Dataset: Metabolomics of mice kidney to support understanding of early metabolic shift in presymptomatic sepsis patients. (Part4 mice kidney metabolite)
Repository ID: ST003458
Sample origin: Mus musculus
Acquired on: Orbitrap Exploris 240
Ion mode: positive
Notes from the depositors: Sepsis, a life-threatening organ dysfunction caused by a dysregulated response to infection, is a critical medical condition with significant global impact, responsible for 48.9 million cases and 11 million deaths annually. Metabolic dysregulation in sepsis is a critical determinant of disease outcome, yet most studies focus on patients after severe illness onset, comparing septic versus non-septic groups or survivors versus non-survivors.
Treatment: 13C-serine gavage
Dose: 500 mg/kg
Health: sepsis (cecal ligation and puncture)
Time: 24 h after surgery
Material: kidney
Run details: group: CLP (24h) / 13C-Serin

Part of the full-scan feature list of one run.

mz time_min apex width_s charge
590.315 5.78 6.3e5 3 1
444.215 5.78 6.3e5 3 2
560.272 5.78 5.4e5 3 2
500.823 5.78 5.3e5 3 -
304.187 5.78 5.3e5 3 -
599.996 5.78 4.8e5 3 -
283.126 5.78 4.8e5 3 -
365.182 5.78 4.5e5 3 -
162.076 5.78 4.2e5 3 -
359.229 5.78 4.1e5 5 -
423.224 5.79 1.2e6 3 -
415.737 5.79 1.2e6 3 2
290.171 5.79 1.1e6 3 -
482.764 5.79 9.7e5 3 2
422.246 5.79 7.7e5 2 -
632.865 5.79 6.0e5 3 2
446.273 5.79 6.0e5 3 -
393.225 5.79 5.9e5 3 -
395.229 5.79 5.8e5 5 1
292.131 5.79 5.6e5 3 -
428.287 5.79 5.0e5 3 -
580.346 5.79 4.2e5 3 -
382.197 5.79 4.0e5 5 -
503.264 5.79 4.0e5 3 -
480.255 5.79 3.8e5 3 -
282.142 5.80 2.7e6 4 1
202.107 5.80 2.3e6 3 -
90.055 5.80 1.5e6 3 -
456.234 5.80 1.3e6 3 -
494.297 5.80 1.1e6 3 -
258.074 5.80 9.1e5 3 -
450.767 5.80 8.2e5 3 2
184.097 5.80 8.2e5 3 -
643.342 5.80 6.1e5 3 -
478.216 5.80 5.5e5 4 -
693.355 5.80 5.3e5 3 2
501.253 5.80 5.0e5 3 -
554.960 5.80 4.9e5 3 -
449.783 5.80 4.7e5 3 -
721.866 5.80 4.7e5 3 2
